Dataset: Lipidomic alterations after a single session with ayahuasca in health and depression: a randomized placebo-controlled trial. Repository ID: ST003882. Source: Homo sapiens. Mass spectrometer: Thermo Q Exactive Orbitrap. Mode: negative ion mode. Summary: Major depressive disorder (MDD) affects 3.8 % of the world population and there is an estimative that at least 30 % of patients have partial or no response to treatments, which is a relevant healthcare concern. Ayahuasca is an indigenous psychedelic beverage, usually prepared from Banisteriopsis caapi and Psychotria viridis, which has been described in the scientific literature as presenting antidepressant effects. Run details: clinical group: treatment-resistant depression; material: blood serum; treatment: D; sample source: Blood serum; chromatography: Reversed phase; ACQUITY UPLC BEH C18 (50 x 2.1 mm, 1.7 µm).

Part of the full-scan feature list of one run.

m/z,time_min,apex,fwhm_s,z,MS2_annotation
426.880,0.15,4.5e5,6,1,
348.903,0.17,1.0e6,5,1,
133.014,0.17,6.2e5,11,-,C4H5O5-
252.915,0.17,6.1e5,5,-,
123.902,0.20,5.6e5,37,-,
141.017,0.29,3.5e6,6,-,
424.856,0.30,5.5e5,21,-,
412.874,0.38,8.8e5,19,-,
346.879,0.42,1.7e6,21,1,
235.954,0.44,2.8e6,22,-,
313.931,0.47,6.4e6,17,-,
315.927,0.47,7.3e5,20,-,
391.908,0.48,2.5e6,14,1,
314.929,0.48,1.2e6,25,1,
469.885,0.49,6.9e5,13,-,
295.920,0.49,5.3e5,17,-,
373.898,0.54,5.4e5,17,-,
355.978,0.55,6.1e5,18,-,
380.033,0.61,7.3e5,16,-,
434.861,0.61,5.2e5,29,-,
468.282,0.65,1.6e6,10,1,
141.017,0.68,2.7e7,10,-,
374.895,0.69,7.3e5,26,-,
169.929,0.69,6.1e5,9,-,
146.966,0.70,1.0e7,7,-,
167.932,0.70,2.0e6,9,-,
171.981,0.73,5.8e5,2,-,
196.996,0.75,8.0e6,4,-,
196.000,0.75,3.9e6,4,-,
188.986,0.75,1.7e6,4,-,
187.007,0.76,1.8e7,4,1,C7H7O4S-
139.007,0.76,2.9e6,4,1,C3H7O4S-
172.991,0.76,1.5e6,4,-,
203.002,0.76,1.5e6,4,-,C7H7O5S-
441.263,0.76,1.5e6,5,1,
154.919,0.76,1.3e6,4,-,
134.895,0.76,1.3e6,4,-,
132.868,0.76,1.3e6,4,-,
212.002,0.76,9.0e5,4,-,
245.049,0.76,8.1e5,4,1,
134.865,0.76,6.7e5,4,-,
216.909,0.76,5.7e5,3,-,
176.901,0.76,5.5e5,4,-,
156.916,0.76,4.9e5,4,-,
130.957,0.76,4.9e5,4,-,
208.935,0.77,2.5e7,4,-,
167.021,0.77,1.3e7,4,1,
210.932,0.77,1.0e7,4,-,
209.934,0.77,2.2e6,4,1,
116.973,0.77,1.7e6,6,-,
353.014,0.77,1.5e6,5,1,
234.859,0.77,5.9e5,4,-,
212.928,0.77,5.7e5,4,-,
118.970,0.77,5.5e5,6,-,
286.912,0.78,1.1e7,6,-,
288.909,0.78,4.4e6,6,-,
287.912,0.78,1.6e6,3,1,
268.902,0.78,1.0e6,6,-,
367.158,0.78,7.3e5,4,-,
178.963,0.78,7.0e5,7,-,
364.889,0.80,2.9e6,4,1,
313.931,0.80,2.4e6,3,-,
346.879,0.80,1.4e6,3,1,
200.945,0.80,1.1e6,7,-,
391.908,0.80,9.6e5,3,-,
370.869,0.80,9.2e5,3,1,
328.959,0.80,8.1e5,4,-,
442.867,0.80,7.8e5,3,-,
119.947,0.82,1.6e6,9,-,
121.944,0.82,5.7e5,9,-,
305.023,0.86,1.8e6,33,-,
293.176,0.88,6.0e6,4,1,
375.179,0.88,5.4e5,4,1,
387.026,0.90,6.1e5,28,1,
236.105,0.90,4.6e5,4,-,
239.129,0.91,4.7e5,5,1,C13H19O4-
215.033,0.96,1.3e7,5,1,
179.056,0.96,3.2e6,4,1,
242.052,0.96,3.0e6,5,1,
239.077,0.96,5.0e5,5,-,
113.024,0.96,4.5e5,5,-,
161.046,0.97,7.4e5,5,-,
223.082,0.97,5.2e5,4,-,C8H15O7-
124.007,0.98,4.8e5,4,-,
151.040,1.02,5.3e5,6,-,
438.177,1.03,4.9e5,5,1,
435.202,1.04,3.7e6,4,1,C23H31O8-
411.158,1.04,6.1e5,4,1,
297.134,1.06,5.7e5,4,1,C15H21O6-
180.067,1.06,4.9e5,7,-,
477.213,1.08,1.4e6,5,1,
203.083,1.12,8.0e5,7,1,
130.087,1.14,1.2e6,8,1,
314.928,1.14,1.1e6,231,-,
164.072,1.15,6.5e5,8,1,C9H10NO2-
219.106,1.20,6.6e5,5,-,
325.184,1.22,1.1e6,8,1,
179.071,1.24,2.3e6,4,1,
445.187,1.25,7.0e5,4,1,
292.946,1.32,4.8e5,65,-,
339.200,1.38,7.0e5,11,1,
156.991,1.40,4.6e6,21,1,
473.218,1.40,1.4e6,5,1,
448.174,1.55,4.0e6,4,1,
445.200,1.55,2.5e6,5,1,
421.155,1.55,2.1e6,5,1,
233.103,1.58,1.7e6,5,1,
225.186,1.58,6.1e5,6,1,C14H25O2-
293.125,1.59,6.9e5,4,-,
235.954,1.77,7.5e5,63,-,
310.902,1.79,1.5e6,66,-,
391.908,1.79,5.0e5,44,-,
468.282,1.82,8.0e5,53,-,
292.892,1.84,1.4e6,67,-,
141.011,1.87,6.5e5,4,-,
141.017,1.91,1.7e8,7,1,
305.023,1.91,1.9e7,5,1,
223.020,1.91,1.5e7,5,1,
387.026,1.91,1.0e7,4,1,
127.001,1.91,5.3e6,7,1,
469.029,1.91,3.4e6,4,1,
551.032,1.91,1.4e6,4,1,
291.008,1.91,1.2e6,5,1,
373.010,1.91,1.1e6,4,1,
336.964,1.91,1.1e6,7,1,
396.931,1.91,8.4e5,10,1,
143.991,1.91,7.5e5,6,-,
276.943,1.91,6.9e5,7,-,
381.009,1.91,6.2e5,7,1,
633.036,1.91,5.1e5,4,-,
403.000,1.91,4.9e5,6,1,
345.015,1.91,4.9e5,5,-,
200.945,1.91,4.7e5,9,-,
455.014,1.91,4.5e5,4,-,
358.946,1.92,1.0e6,6,1,
440.949,1.92,8.0e5,4,1,
418.913,1.92,7.7e5,6,1,
418.967,1.92,7.0e5,6,1,
209.004,1.92,6.5e5,5,-,
320.997,1.92,5.6e5,7,1,
254.961,1.93,2.6e6,80,-,
478.934,1.93,4.8e5,7,1,
146.966,2.00,2.1e7,275,1,
277.217,2.08,1.5e6,7,1,
227.202,2.18,3.5e6,7,1,C14H27O2-
327.233,2.23,8.0e5,6,1,
253.217,2.47,5.7e6,7,1,
303.233,2.65,2.6e6,7,1,
234.922,2.71,5.4e5,159,-,
205.160,2.75,5.3e5,7,1,
374.895,2.77,7.0e5,89,-,
292.946,2.81,5.4e5,145,-,
232.925,2.89,5.3e6,194,-,
279.233,2.96,1.7e7,7,1,
361.236,2.96,7.1e5,7,1,
375.221,2.96,6.6e5,7,1,
292.892,2.99,1.7e6,166,-,
310.902,3.01,1.8e6,164,-,
370.869,3.01,7.5e5,142,-,
233.924,3.02,8.1e5,171,-,
361.187,3.15,5.6e6,6,1,
301.166,3.15,5.4e6,6,1,
219.007,3.35,7.8e5,57,-,
217.014,3.38,4.5e5,54,-,
300.010,3.39,5.1e5,62,-,
374.992,3.40,2.9e6,34,1,
187.010,3.40,9.2e5,25,-,
255.949,3.40,5.2e5,17,-,
359.015,3.41,2.0e6,21,-,
218.006,3.43,4.8e6,67,-,
236.992,3.43,4.3e6,23,-,
254.949,3.43,2.2e6,26,-,
238.990,3.43,6.6e5,21,-,
201.026,3.44,2.4e7,28,1,
237.992,3.44,6.1e5,26,-,
218.999,3.44,4.5e5,49,-,
283.029,3.45,2.4e6,27,1,
208.935,3.45,1.9e6,207,-,
210.932,3.45,7.9e5,360,-,
216.992,3.46,4.8e5,55,-,
220.996,3.48,1.6e6,79,1,
352.929,3.48,6.0e5,88,-,
456.995,3.49,7.8e5,41,-,
364.889,3.49,6.3e5,167,-,
270.926,3.49,6.2e5,51,-,
391.908,3.51,9.2e5,124,-,
288.909,3.54,8.8e5,199,-,
235.954,3.59,1.2e6,202,-,
209.969,3.59,5.1e5,207,-,
286.912,3.66,2.0e6,203,-,
361.260,3.79,2.4e6,7,1,C19H37O6-
313.931,3.81,2.5e6,190,-,
255.233,3.94,2.6e7,8,1,
337.236,3.94,8.6e5,8,1,
351.221,3.95,9.7e5,7,1,
281.249,4.41,3.2e7,7,1,
377.237,4.41,1.3e6,6,1,
363.252,4.42,1.1e6,7,1,
167.932,4.62,3.3e6,207,-,
269.249,4.90,1.0e6,7,1,
169.929,5.01,1.1e6,207,-,
375.185,5.17,8.2e5,7,1,
602.347,5.17,4.8e5,8,1,
389.291,5.22,1.0e7,6,1,
695.312,5.22,2.1e6,5,1,
365.246,5.22,7.9e5,6,1,
389.309,5.31,1.9e6,53,-,
112.986,5.42,1.1e6,54,-,
441.263,5.43,9.4e6,8,1,
124.991,5.43,2.0e6,8,-,
537.347,5.43,9.0e5,6,1,
353.014,5.43,8.2e5,8,1,
389.291,5.44,2.7e8,6,1,
365.246,5.44,2.5e7,6,1,
375.275,5.44,6.5e6,5,1,
317.037,5.44,1.1e6,6,-,
452.295,5.44,8.1e5,6,-,
377.058,5.45,6.2e5,6,1,
293.176,5.46,4.7e5,9,-,
519.279,5.49,9.2e5,10,1,
489.248,5.49,8.4e5,9,1,
540.321,5.49,6.0e5,10,1,
380.033,5.49,5.5e5,9,1,
578.346,5.61,1.3e6,9,1,
119.947,5.63,9.2e5,120,-,
283.264,5.82,2.2e7,7,1,
379.252,5.82,8.2e5,7,1,
365.267,5.83,7.2e5,7,1,
313.931,5.93,1.5e6,117,-,
235.954,6.20,8.3e5,156,-,
288.909,6.20,6.9e5,158,-,
403.307,6.33,7.2e5,7,1,
554.346,6.37,5.9e5,9,1,
169.929,6.61,1.0e6,115,-,
391.908,6.68,5.0e5,116,-,
167.932,6.71,3.3e6,114,-,
554.346,7.03,4.2e6,11,1,
417.322,7.09,6.4e6,7,1,C23H45O6-
393.278,7.11,5.7e5,7,1,
146.966,7.25,1.8e7,116,-,
580.362,7.27,7.3e5,12,1,C28H55NO9P-
489.248,7.44,1.0e6,10,1,
380.033,7.44,6.5e5,8,1,
540.321,7.44,6.1e5,10,1,
250.982,7.44,4.6e5,64,-,
417.322,7.46,1.6e8,7,1,
393.278,7.46,2.0e7,7,1,
441.263,7.46,1.1e7,8,1,
403.307,7.46,4.5e6,7,1,
353.014,7.46,8.6e5,7,1,
618.299,7.46,5.3e5,8,1,
420.297,7.47,7.3e5,7,1,
112.986,7.49,1.5e6,14,-,
519.279,7.49,1.2e6,10,1,
167.932,7.62,2.5e6,35,-,
169.929,7.65,7.7e5,36,-,
547.261,8.03,7.5e5,45,-,
546.259,8.09,2.2e6,56,-,
683.594,8.12,9.2e5,51,-,
686.569,8.13,5.0e5,21,-,
311.296,8.13,4.8e5,8,-,
761.582,8.15,1.0e6,35,-,
844.608,8.21,5.0e5,46,1,
521.237,8.25,6.0e5,48,-,
470.280,8.26,2.1e6,80,-,
762.585,8.26,5.1e5,32,-,
468.282,8.36,3.7e7,84,1,
279.233,8.36,6.8e5,37,1,
491.244,8.36,6.4e5,87,-,
519.240,8.37,1.2e6,86,-,
506.243,8.43,6.3e5,6,1,
443.247,8.45,4.1e6,7,1,
479.224,8.45,8.1e5,7,1,
503.214,8.45,7.0e5,7,-,
437.277,8.45,4.9e5,44,-,
390.313,8.54,2.5e6,55,-,
661.526,8.62,9.5e5,34,-,
375.294,8.64,5.2e5,43,-,
421.309,8.64,4.8e5,5,-,
459.328,8.65,5.6e5,31,-,
445.354,8.67,4.6e6,6,1,
407.282,8.67,4.5e5,9,-,
389.309,8.70,9.7e6,57,-,
543.230,8.71,6.9e5,46,-,
479.322,8.72,1.1e6,90,-,
602.310,8.72,5.1e5,14,-,
141.017,8.74,4.4e7,28,-,
519.279,8.74,4.0e6,68,1,
396.348,8.74,1.4e6,7,1,
372.304,8.74,5.7e5,5,-,
441.263,8.75,2.7e7,69,1,
451.292,8.75,1.6e7,70,-,
405.286,8.75,7.6e6,65,-,
591.280,8.75,5.3e6,51,1,
618.299,8.75,4.2e6,93,1,
112.986,8.75,2.4e6,135,-,
124.991,8.75,2.2e6,70,-,
689.558,8.75,1.9e6,25,1,
489.247,8.75,1.8e6,79,1,
453.288,8.75,1.1e6,65,1,
544.287,8.75,1.0e6,62,-,
547.313,8.75,7.7e5,60,-,
639.264,8.75,7.6e5,9,-,
471.282,8.75,6.2e5,74,-,
465.575,8.75,5.1e5,7,-,
531.285,8.75,4.8e5,61,1,
885.550,8.79,2.2e6,6,1,
467.306,8.82,1.7e7,68,1,
543.285,8.82,2.5e6,60,-,
483.264,8.82,9.6e5,61,-,
861.550,8.82,9.5e5,6,1,PI 36:2; C45H83O13P [M-H]-
517.266,8.82,5.9e5,6,1,
465.577,8.82,4.9e5,11,-,
445.258,8.83,4.5e5,41,-,
365.266,8.88,6.1e5,49,-,
465.335,8.89,1.2e6,70,-,
465.352,8.89,6.9e5,70,-,
509.352,8.89,5.0e5,10,-,
603.251,8.93,9.1e5,46,-,
469.311,8.93,7.2e5,28,-,
465.308,8.94,2.8e8,69,1,
406.289,8.94,2.0e6,65,-,
669.296,8.94,1.3e6,43,1,
556.304,8.94,1.1e6,93,-,
853.589,8.94,7.8e5,22,-,
539.325,8.94,7.5e5,48,-,
854.593,8.94,6.9e5,6,1,
585.331,8.94,6.2e5,51,-,
775.614,8.94,6.1e5,3,-,
507.478,8.94,4.6e5,27,-,
617.323,8.95,1.9e6,99,-,
452.295,8.98,4.5e6,68,-,
465.342,8.98,1.9e6,70,1,
465.263,8.98,6.1e5,66,1,
520.241,9.01,5.2e5,19,-,
564.344,9.04,1.2e6,6,1,
618.324,9.06,6.9e5,66,-,
493.339,9.07,4.9e6,114,-,
466.275,9.07,5.8e5,66,-,
465.280,9.09,1.5e6,49,1,
465.039,9.09,4.9e5,22,-,
555.303,9.21,2.2e6,97,-,
494.342,9.22,1.8e6,95,-,
601.309,9.22,9.1e5,101,-,
496.313,9.22,7.4e5,107,1,
615.324,9.23,9.2e6,101,1,
864.576,9.24,1.2e6,21,1,PC 38:6; C46H80NO8P [M+CH3COO]-
473.384,9.45,6.6e5,5,1,
146.966,9.71,7.8e6,81,-,
167.932,9.87,1.0e6,77,-,
643.555,9.98,7.2e5,11,1,
667.600,9.99,2.6e6,14,1,
670.575,9.99,1.2e6,9,1,
582.378,10.01,1.1e6,12,-,LPC 18:0; C26H54NO7P [M+CH3COO]-
840.577,10.03,3.0e6,14,1,
585.329,10.10,7.7e5,7,1,
549.525,10.10,5.3e5,12,1,
377.058,10.14,9.3e5,35,1,
507.354,10.15,1.8e7,18,-,
317.037,10.15,2.0e6,29,-,
669.296,10.15,1.4e6,8,1,
801.264,10.15,6.2e5,8,1,
353.014,10.16,6.9e5,122,-,
447.334,10.16,6.2e5,11,-,
510.329,10.17,1.8e6,42,1,
508.357,10.18,6.0e6,19,1,
483.310,10.18,1.3e6,30,1,
501.416,10.23,5.8e5,6,1,
367.358,10.24,6.7e5,20,-,
137.027,10.26,5.4e5,17,-,
167.932,10.27,5.6e5,19,-,
394.981,10.36,5.1e5,36,-,
360.977,10.37,4.5e5,48,-,
236.992,10.39,2.7e6,57,-,
292.892,10.39,2.3e6,41,-,
310.902,10.39,2.1e6,39,-,
172.958,10.40,7.7e6,49,-,
997.830,10.40,9.6e5,6,1,
173.957,10.40,8.9e5,39,-,
768.316,10.40,4.8e5,27,-,
314.928,10.41,2.1e6,46,-,
232.979,10.41,8.0e5,35,-,
765.287,10.41,5.7e5,37,1,
965.851,10.42,1.5e6,6,1,
234.922,10.42,6.8e5,34,-,
941.806,10.42,6.0e5,6,1,
392.905,10.42,5.2e5,40,-,
127.001,10.44,2.7e6,54,-,
208.935,10.44,2.0e6,47,-,
615.271,10.44,8.0e5,34,-,
765.341,10.44,4.8e5,19,-,
452.295,10.45,2.4e6,36,-,
254.961,10.45,1.6e6,51,-,
233.924,10.45,1.1e6,46,-,
591.572,10.45,8.7e5,15,1,
412.896,10.45,8.1e5,40,-,
741.298,10.45,7.5e5,15,1,
370.869,10.45,6.3e5,35,1,
643.356,10.45,5.2e5,17,-,
474.854,10.45,5.0e5,36,-,
